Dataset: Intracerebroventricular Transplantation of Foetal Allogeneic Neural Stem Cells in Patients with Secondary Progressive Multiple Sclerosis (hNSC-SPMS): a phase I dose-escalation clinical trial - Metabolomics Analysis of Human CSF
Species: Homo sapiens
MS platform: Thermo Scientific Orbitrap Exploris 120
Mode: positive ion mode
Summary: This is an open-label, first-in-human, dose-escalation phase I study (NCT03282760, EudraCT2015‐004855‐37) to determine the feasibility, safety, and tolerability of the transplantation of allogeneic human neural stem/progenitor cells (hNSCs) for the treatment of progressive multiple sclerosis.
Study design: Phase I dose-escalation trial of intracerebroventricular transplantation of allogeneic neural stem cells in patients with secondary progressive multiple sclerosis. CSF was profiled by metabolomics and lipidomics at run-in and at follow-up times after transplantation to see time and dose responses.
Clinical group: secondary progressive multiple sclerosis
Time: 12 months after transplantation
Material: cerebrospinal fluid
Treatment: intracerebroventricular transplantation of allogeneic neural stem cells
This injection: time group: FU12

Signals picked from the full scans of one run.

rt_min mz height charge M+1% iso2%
0.72 135.003 1.3e6 - - -
0.72 250.038 1.1e6 - - -
0.72 132.987 8.3e5 - - -
0.72 231.084 7.7e5 1 8 -
0.79 177.102 1.5e6 1 11 -
0.79 236.998 9.3e5 1 6 -
0.87 172.977 1.6e6 1 4 -
0.90 169.036 3.0e6 1 5 -
0.91 137.046 3.0e6 - - -
0.91 150.058 2.1e6 1 5 5
0.91 262.129 1.0e6 - - -
0.91 159.028 9.7e5 - - -
0.91 166.053 9.6e5 - - -
0.91 407.043 8.8e5 - - -
0.91 247.129 8.0e5 - - -
0.91 230.990 7.5e5 - - -
0.91 215.016 4.2e7 1 7 1
0.91 437.973 2.6e6 1 28 -
0.91 210.061 2.3e6 - - -
0.91 153.041 1.9e6 1 8 -
0.91 242.982 1.4e6 1 7 -
0.91 287.980 1.3e6 1 7 41
0.91 129.018 1.3e6 1 6 -
0.91 335.978 1.2e6 1 9 -
0.92 177.102 4.0e7 1 11 -
0.92 130.050 3.7e6 1 5 -
0.92 250.038 9.0e5 1 9 -
0.92 182.081 8.3e6 1 10 1
0.92 403.233 3.7e6 1 23 -
0.92 165.055 1.6e6 1 9 -
0.92 371.101 1.6e6 1 23 18
0.92 145.050 9.1e5 1 6 18
0.93 331.284 1.4e6 1 20 2
0.93 74.096 1.0e6 - - -
0.96 172.977 1.7e6 1 2 -
1.00 86.097 9.1e5 1 4 -
1.00 132.102 7.1e6 1 7 -
1.13 232.980 1.2e6 1 5 4
1.31 90.526 8.8e5 - - -
1.38 99.512 1.8e6 - - -
1.46 158.961 3.0e6 1 3 -
1.47 166.086 7.9e6 1 10 -
1.47 120.081 8.7e5 1 8 -
1.71 186.956 1.0e6 - - -
1.74 384.115 5.8e6 1 15 2
1.76 219.107 9.5e5 - - -
1.77 413.142 8.6e5 - - -
1.77 157.084 5.0e6 1 7 -
1.78 185.128 8.7e6 1 10 -
1.78 207.110 8.4e6 1 9 -
1.78 261.131 1.7e6 1 12 -
1.78 239.149 1.2e6 - - -
1.78 205.097 1.8e7 1 12 -
1.78 188.071 1.5e7 1 11 -
1.79 144.982 1.9e6 1 5 51
1.79 181.072 1.7e7 1 8 -
1.79 98.512 2.8e6 - - -
1.79 95.061 2.7e6 1 4 -
1.79 195.113 1.6e6 1 11 -
1.79 425.215 9.1e5 1 23 4
1.80 110.020 1.4e6 - - -
1.80 247.144 2.0e6 - - -
1.80 111.020 1.6e6 - - -
1.80 89.507 1.6e6 - - -
1.80 269.126 7.5e5 - - -
1.83 241.204 7.9e5 - - -
1.84 268.061 1.1e6 - - -
1.84 195.088 1.6e7 1 9 -
1.84 197.128 1.8e6 - - -
1.84 99.512 9.4e5 - - -
1.84 158.961 2.1e6 - - -
1.85 111.020 2.2e6 - - -
1.85 180.102 1.4e6 - - -
1.85 308.978 8.9e5 - - -
1.86 118.086 7.5e5 - - -
1.87 211.144 6.3e6 1 11 -
1.88 403.233 3.9e6 1 23 3
1.88 74.096 1.2e6 - - -
1.88 171.099 4.1e6 1 8 -
1.89 98.512 4.7e6 - - -
1.91 213.160 7.7e5 - - -
1.92 425.215 1.5e6 - - -
1.93 89.507 3.0e6 - - -
1.94 284.056 3.2e7 1 10 4
1.94 182.985 3.1e6 1 5 11
1.94 141.959 1.4e6 - - -
1.94 90.977 1.2e6 - - -
1.94 112.018 1.0e6 - - -
1.94 177.040 8.5e5 - - -
1.94 167.055 8.6e6 1 4 7
1.94 149.045 6.9e6 1 4 7
1.94 190.071 4.3e6 1 6 7
1.94 370.083 2.5e6 1 16 -
1.94 154.990 1.3e6 1 4 12
1.94 113.964 1.1e6 - - -
1.94 168.055 9.4e5 - - -
1.95 392.065 8.7e5 - - -
1.95 163.133 1.1e6 1 7 -
1.96 185.115 6.2e6 1 9 -
1.97 229.141 8.6e5 - - -
1.98 114.073 1.4e7 1 5 4
1.98 520.340 1.1e7 1 29 5
1.98 144.982 6.5e6 - - -
1.98 146.980 3.1e6 1 5 -
1.98 542.322 2.0e6 1 33 5
1.98 287.633 8.9e5 2 28 -
1.98 115.073 7.8e5 - - -
1.98 274.274 3.2e6 1 17 -
1.99 110.020 6.8e6 - - -
2.00 405.285 7.5e5 1 29 -
2.01 226.180 1.2e6 - - -
2.01 244.191 1.1e6 1 12 -
2.01 427.267 3.8e6 1 24 3
2.01 387.274 8.3e5 1 23 -
2.02 585.271 8.4e5 1 36 -
2.05 371.101 9.3e5 - - -
2.06 227.164 1.2e6 - - -
2.06 295.227 1.7e6 1 19 -
2.07 776.233 9.5e6 1 73 -
2.07 228.269 1.8e6 1 15 -
2.07 780.229 9.2e5 1 40 -
2.07 353.230 4.5e6 1 19 -
2.07 331.248 4.1e6 1 18 1
2.07 299.110 2.1e6 1 14 -
2.07 313.237 8.4e5 1 21 -
2.07 427.267 3.9e6 1 23 3
2.07 496.340 1.9e6 1 25 4
2.07 405.285 1.1e6 1 22 -
2.07 339.054 9.3e5 - - -
2.08 741.196 1.3e6 1 62 46
2.08 781.188 9.9e6 1 72 56
2.08 797.162 8.2e5 1 64 56
2.09 778.231 5.6e6 1 43 -
2.09 538.145 1.1e6 1 42 -
2.11 228.196 7.5e5 1 13 -
2.12 213.146 1.2e6 1 12 -
2.12 223.064 8.0e7 - - -
2.12 224.064 1.6e7 1 5 5
2.12 226.951 1.2e7 1 3 1
2.12 225.061 8.4e6 1 5 3
2.12 90.977 8.3e6 - - -
2.12 182.985 4.4e6 1 5 10
2.12 158.964 4.4e6 - - -
2.12 216.923 2.0e6 - - -
2.12 362.926 1.8e6 1 7 -
2.12 141.959 1.6e6 - - -
2.12 294.939 1.5e6 - - -
2.12 430.914 1.4e6 1 6 -
2.12 445.120 1.4e6 1 33 22
2.12 135.003 1.2e6 - - -
2.12 207.032 9.5e5 - - -
2.12 80.948 8.0e5 - - -
2.12 270.978 7.8e5 - - -
2.12 304.894 7.7e5 - - -
2.13 248.059 1.6e6 1 7 8
2.13 264.090 1.4e6 - - -
2.13 263.056 9.8e5 - - -
2.13 391.284 7.6e5 1 24 -
2.14 353.230 6.0e6 1 19 -
2.14 331.248 3.1e6 1 19 -
2.14 295.227 1.0e6 1 18 -
2.14 776.233 4.2e6 1 73 -
2.14 279.093 1.2e6 1 19 -
2.14 85.076 8.7e5 - - -
2.14 113.071 7.7e5 - - -
2.15 437.194 2.9e6 1 27 -
2.15 415.212 8.0e5 1 26 -
2.15 299.104 1.0e6 - - -
2.16 778.231 2.2e6 1 48 -
2.16 74.096 8.8e5 - - -
2.17 173.165 8.1e5 - - -
2.17 111.117 8.0e5 - - -
2.17 110.020 4.5e6 - - -
2.17 98.512 2.1e6 - - -
2.17 89.507 1.6e6 - - -
2.18 158.154 2.6e6 1 10 -
2.19 415.211 9.7e7 1 27 4
2.19 437.193 8.6e7 1 26 4
2.19 432.238 4.3e7 1 26 4
2.19 851.398 2.9e7 1 54 15
2.19 846.443 1.2e7 1 50 15
2.19 531.274 1.0e7 1 36 -
2.19 460.270 4.1e6 1 26 5
2.19 281.138 2.6e6 1 17 -
2.19 397.201 1.5e6 1 28 -
2.19 299.149 1.1e6 - - -
2.19 295.118 1.1e6 1 15 -
2.19 255.582 1.1e6 2 34 -
2.19 453.168 1.1e6 1 30 10
2.19 442.171 1.0e6 2 60 -
2.19 488.301 9.3e5 1 31 -
2.20 458.254 4.5e6 1 28 -
2.20 355.070 2.8e6 - - -
2.20 413.073 2.1e6 1 25 18
2.20 505.181 1.2e6 1 23 -
2.20 373.081 9.3e5 - - -
2.20 144.982 3.2e6 1 6 -
2.20 74.096 1.5e6 - - -
2.20 924.271 8.2e5 - - -
2.21 496.340 2.3e6 1 25 4
2.21 116.053 1.1e6 - - -
2.21 185.136 9.2e5 - - -
2.24 929.226 9.5e5 1 86 74
2.27 297.082 4.8e6 1 2 13
2.27 223.064 4.8e6 1 6 11
2.27 182.985 2.7e6 1 5 11
2.27 337.075 1.7e6 - - -
2.27 298.082 8.1e5 - - -
2.27 141.959 7.9e5 - - -
2.29 563.090 2.0e6 1 45 25
2.29 558.135 7.9e5 1 51 34
2.30 447.099 3.0e6 1 33 22
2.30 465.110 1.5e6 1 28 18
2.30 429.089 1.1e6 1 30 19
2.31 487.092 9.7e6 1 41 22
2.31 482.137 1.9e6 1 35 22
2.32 291.196 7.7e5 1 17 -
2.34 447.099 1.6e6 1 31 21
2.34 487.092 3.4e6 1 37 22
2.35 633.151 1.4e6 1 50 32
2.35 419.183 3.7e6 1 26 4
2.35 414.228 1.7e6 1 24 4
2.36 688.162 1.1e6 1 61 39
2.37 693.117 1.3e6 1 64 44
2.39 397.293 2.0e6 1 22 -
2.40 411.094 4.2e7 1 36 20
2.40 226.951 7.5e6 1 4 1
2.40 371.101 6.7e6 1 23 16
2.40 389.112 6.6e6 1 25 17
2.40 297.083 3.4e6 1 4 13
2.40 479.081 2.7e6 1 26 15
2.40 90.977 2.3e6 - - -
2.40 223.064 1.5e6 1 7 10
2.40 362.926 1.4e6 1 6 2
2.40 158.964 1.3e6 - - -
2.40 430.914 1.1e6 1 7 2
2.40 167.055 7.5e5 - - -
2.41 395.277 9.9e6 1 22 3
2.42 355.284 9.8e5 1 22 -
2.42 421.233 1.6e6 1 20 -
2.42 399.251 1.2e6 1 18 -
2.43 563.091 1.4e6 - - -
2.43 562.111 4.0e6 - - -
2.43 563.108 2.4e6 1 30 -
2.43 539.129 1.8e6 1 41 26
2.43 637.109 1.7e6 1 47 33
2.43 521.118 1.1e6 1 34 26
2.45 556.156 1.3e6 1 38 26
2.46 561.111 8.4e6 - - -
2.46 81.045 2.0e6 - - -
2.46 113.071 1.1e6 - - -
2.46 124.087 1.1e6 - - -
2.47 463.131 1.2e6 1 30 17
2.47 723.143 9.2e5 - - -
2.47 728.229 8.5e5 1 70 -
2.48 707.169 3.3e8 1 66 52
2.48 702.214 1.0e8 1 66 49
2.48 667.177 2.5e7 1 62 42
2.48 445.120 8.2e6 1 28 21
2.48 371.101 4.1e6 1 21 18
2.48 730.246 2.9e6 1 60 41
2.48 729.151 2.9e6 1 66 45
2.48 651.146 2.5e6 1 46 30
2.48 775.157 2.4e6 1 58 50
2.48 685.187 1.4e6 1 66 42
2.48 519.139 9.4e5 1 36 28
2.48 223.064 5.0e6 1 5 8
2.48 429.089 2.4e6 1 32 29
2.48 297.082 2.2e6 1 9 16
2.48 355.070 1.8e6 1 19 16
2.53 90.977 2.7e6 - - -
2.53 74.096 1.4e6 - - -
2.53 411.094 1.4e6 - - -
2.54 144.982 6.1e6 1 5 48
2.58 149.045 3.2e6 1 6 8
2.58 507.095 2.6e6 1 35 19
2.58 429.089 1.5e6 1 24 21
2.58 224.063 1.4e6 1 5 8
2.58 449.113 1.0e6 1 16 -
2.58 281.051 9.7e5 1 14 -
2.58 248.059 9.6e5 - - -
2.58 470.090 9.5e5 1 42 27
2.59 485.113 4.5e8 1 43 29
2.59 445.120 5.3e7 1 36 19
2.59 463.131 5.2e7 1 37 22
2.59 480.158 2.6e7 1 34 22
2.59 371.101 1.2e7 1 19 17
2.59 223.064 1.1e7 1 6 10
2.59 297.083 1.0e7 1 5 14
2.59 489.106 7.4e6 1 21 3
2.59 553.100 7.4e6 1 36 20
2.59 167.055 5.2e6 1 6 8
2.59 190.071 1.9e6 1 6 12
2.59 298.082 1.8e6 1 9 13
2.59 501.087 1.3e6 1 46 31
2.59 299.062 1.3e6 - - -
2.59 467.124 9.6e5 1 25 -
2.59 355.070 8.4e5 1 24 29
2.59 327.251 8.4e5 - - -
2.60 637.109 2.5e6 1 45 31
2.61 702.214 8.5e5 1 55 38
2.61 113.071 1.0e6 - - -
2.61 124.087 7.8e5 - - -
2.62 144.982 6.6e6 1 4 49
2.62 74.096 1.2e6 - - -
2.63 636.130 4.7e6 1 64 25
2.63 630.175 1.8e6 1 51 33
2.64 857.186 1.4e6 1 70 59
2.64 561.398 7.6e5 1 33 -
2.65 659.288 4.3e6 1 38 7
2.65 654.332 1.2e6 1 39 8
2.65 637.306 9.9e5 1 38 -
2.66 633.151 6.9e6 1 55 32
2.66 628.195 2.1e6 1 52 34
2.66 124.087 1.0e6 - - -
2.66 595.137 9.3e5 1 44 31
2.66 113.071 8.7e5 - - -
2.66 83.060 7.7e5 - - -
2.66 635.130 1.4e7 1 56 39
2.66 630.175 2.2e6 1 53 28
2.66 517.371 1.0e6 1 30 -
2.67 473.345 1.7e6 1 26 4
2.68 553.256 2.1e6 1 39 7
2.69 429.319 1.9e6 1 24 3
2.69 763.084 8.5e5 1 56 42
2.69 425.215 1.5e6 - - -
2.69 385.293 1.2e6 1 19 3
2.70 114.074 1.8e6 1 4 3
2.70 315.093 1.7e6 1 5 11
2.70 299.062 1.3e6 - - -
2.70 313.114 1.2e6 - - -
2.70 336.130 1.1e6 1 4 11
2.71 575.127 1.8e6 1 46 26
2.72 425.110 1.2e6 1 25 17
2.72 429.319 1.0e6 1 21 -
2.72 763.084 7.5e5 1 66 43
2.73 385.293 1.2e6 1 20 -
2.75 341.266 1.3e6 1 18 2
2.75 427.303 2.7e6 1 24 2
2.79 545.080 2.6e6 1 41 26
2.80 226.951 2.5e7 1 3 1
2.80 362.926 5.4e6 1 6 2
2.80 430.914 4.5e6 1 7 3
2.80 294.939 2.9e6 1 5 2
2.80 498.901 2.2e6 1 7 3
2.80 566.889 1.2e6 1 8 -
2.81 463.131 2.7e7 1 43 23
2.81 90.977 9.7e6 1 1 -
2.81 158.964 5.5e6 1 2 1
2.81 445.120 2.4e6 1 33 20
2.81 531.387 1.3e6 1 29 5
2.81 486.147 1.3e6 1 34 19
2.81 216.923 1.1e6 - - -
2.81 401.075 8.0e5 1 25 15
2.81 429.089 7.8e5 1 30 19
2.82 487.361 1.8e6 1 26 5
2.83 443.334 2.5e6 1 25 4
2.83 857.186 2.3e6 1 84 68
2.84 313.274 2.7e6 1 22 2
2.84 331.284 3.8e6 1 21 2
2.84 773.074 1.9e6 1 68 51
2.85 850.252 1.6e6 1 74 -
2.86 338.342 4.6e7 1 24 3
2.86 399.308 2.6e6 1 28 -
2.86 149.045 8.4e5 - - -
2.87 167.055 1.8e6 - - -
2.88 582.208 3.3e6 1 40 23
2.88 297.082 1.8e6 - - -
2.88 544.109 1.1e6 1 29 36
2.88 248.059 9.5e5 - - -
2.88 559.131 6.4e8 1 50 36
2.88 554.176 1.1e8 1 47 28
2.88 371.101 5.8e7 1 21 16
2.88 519.139 4.6e7 1 42 23
2.88 563.125 1.8e7 1 25 4
2.88 537.150 1.4e7 1 42 26
2.88 223.064 4.8e6 1 8 11
2.88 627.119 4.7e6 1 40 35
2.88 355.070 3.4e6 1 22 16
2.88 558.170 2.9e6 - - -
2.88 581.114 2.8e6 1 51 29
2.88 575.106 2.3e6 1 45 36
2.88 149.045 1.8e6 - - -
2.88 355.282 1.7e6 1 26 -
2.88 503.108 1.6e6 1 44 23
2.88 445.120 1.6e6 1 36 24
2.88 523.132 1.4e6 1 19 -
2.88 281.052 7.6e5 - - -
2.89 545.079 1.5e6 1 43 37
2.89 463.131 1.2e6 - - -
2.90 146.980 1.3e6 - - -
2.90 74.096 1.2e6 - - -
2.91 816.215 9.9e5 - - -
2.92 331.284 3.5e6 1 21 2
2.92 353.266 2.9e6 1 20 2
2.92 313.274 1.8e6 1 21 -
2.93 815.215 1.2e6 - - -
2.94 785.147 8.4e5 1 67 52
2.94 709.149 1.0e7 1 63 44
2.94 704.193 2.9e6 1 57 40
